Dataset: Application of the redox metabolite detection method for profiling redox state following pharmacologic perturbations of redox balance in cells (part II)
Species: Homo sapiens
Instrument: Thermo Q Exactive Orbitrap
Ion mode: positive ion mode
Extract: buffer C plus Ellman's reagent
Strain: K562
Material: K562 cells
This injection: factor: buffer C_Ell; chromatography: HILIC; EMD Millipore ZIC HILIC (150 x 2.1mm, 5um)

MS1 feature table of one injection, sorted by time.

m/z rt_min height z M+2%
73.063 14.07 9.6e4 - -
589.286 14.07 9.4e4 - -
82.014 14.07 7.8e4 - -
237.080 14.07 6.5e4 - -
114.055 14.07 6.5e4 - -
372.216 14.10 5.4e5 - -
177.119 14.10 2.7e5 - -
741.416 14.10 1.8e5 - -
817.409 14.10 1.4e5 - -
735.399 14.10 1.2e5 - -
291.639 14.10 1.1e5 - -
117.074 14.10 1.1e5 - -
131.129 14.10 9.8e4 - -
697.452 14.14 6.4e5 1 -
218.186 14.14 6.0e5 - -
175.179 14.14 4.9e5 - -
114.103 14.14 3.0e5 - -
179.090 14.14 2.8e5 - -
621.191 14.14 2.7e5 - -
175.101 14.14 2.7e5 - -
175.145 14.14 2.0e5 - -
175.437 14.14 1.8e5 - -
175.091 14.14 1.5e5 - -
358.184 14.14 1.3e5 - -
180.074 14.14 1.1e5 - -
70.065 14.17 7.5e5 - -
219.109 14.17 7.3e5 - -
719.435 14.17 6.3e5 1 -
561.288 14.17 2.6e5 - -
387.176 14.17 2.3e5 - -
893.544 14.17 2.2e5 - -
112.087 14.17 1.7e5 - -
213.066 14.17 1.6e5 - -
547.300 14.17 1.6e5 - -
213.075 14.17 1.5e5 - -
231.076 14.17 9.8e4 - -
151.096 14.17 7.8e4 - -
545.325 14.21 8.2e5 1 -
175.057 14.21 5.4e5 - -
157.108 14.21 4.8e5 - -
567.306 14.21 3.4e5 - -
643.300 14.21 2.5e5 - -
174.804 14.21 2.3e5 - -
779.425 14.21 1.5e5 - -
102.128 14.21 1.3e5 - -
583.270 14.21 1.3e5 - -
74.024 14.21 1.1e5 - -
326.158 14.21 1.1e5 - -
393.181 14.21 9.5e4 - -
485.153 14.21 8.2e4 - -
292.197 14.25 5.2e5 - -
621.317 14.25 4.6e5 - -
368.196 14.25 2.5e5 - -
359.238 14.25 1.9e5 - -
203.223 14.25 1.5e5 - -
721.410 14.25 1.3e5 - -
87.079 14.25 9.9e4 - -
239.148 14.25 9.5e4 - -
244.190 14.25 9.4e4 - -
203.183 14.25 8.7e4 - -
235.098 14.28 2.8e5 - -
373.188 14.28 2.1e5 - -
665.281 14.28 1.8e5 - -
235.047 14.28 1.0e5 - -
431.141 14.28 6.8e4 - -
213.094 14.28 5.7e4 - -
393.194 14.32 5.5e5 - -
279.101 14.32 2.1e5 - -
469.189 14.32 2.0e5 - -
433.331 14.32 2.0e5 - -
779.608 14.32 1.4e5 - -
172.116 14.32 1.3e5 - -
313.075 14.32 9.6e4 - -
276.074 14.32 8.2e4 - -
408.188 14.32 7.6e4 - -
311.042 14.32 7.0e4 - -
172.169 14.32 6.6e4 - -
159.149 14.32 5.9e4 - -
175.133 14.35 2.3e5 - -
409.158 14.35 1.3e5 - -
159.117 14.35 1.2e5 - -
371.200 14.35 1.2e5 - -
175.138 14.35 1.1e5 - -
205.086 14.35 9.8e4 - -
828.420 14.35 9.4e4 - -
374.062 14.35 8.2e4 - -
391.284 14.35 7.4e4 - -
120.056 14.35 7.4e4 - -
471.165 14.35 6.2e4 - -
219.082 14.39 7.4e5 - -
621.567 14.39 2.0e5 - -
241.064 14.39 8.9e4 - -
428.036 14.39 8.7e4 - -
237.080 14.39 8.5e4 - -
317.047 14.39 8.4e4 - -
857.464 14.39 8.2e4 - -
259.075 14.39 7.8e4 - -
434.334 14.39 6.6e4 - -
239.069 14.39 6.2e4 - -
317.059 14.43 2.9e5 - -
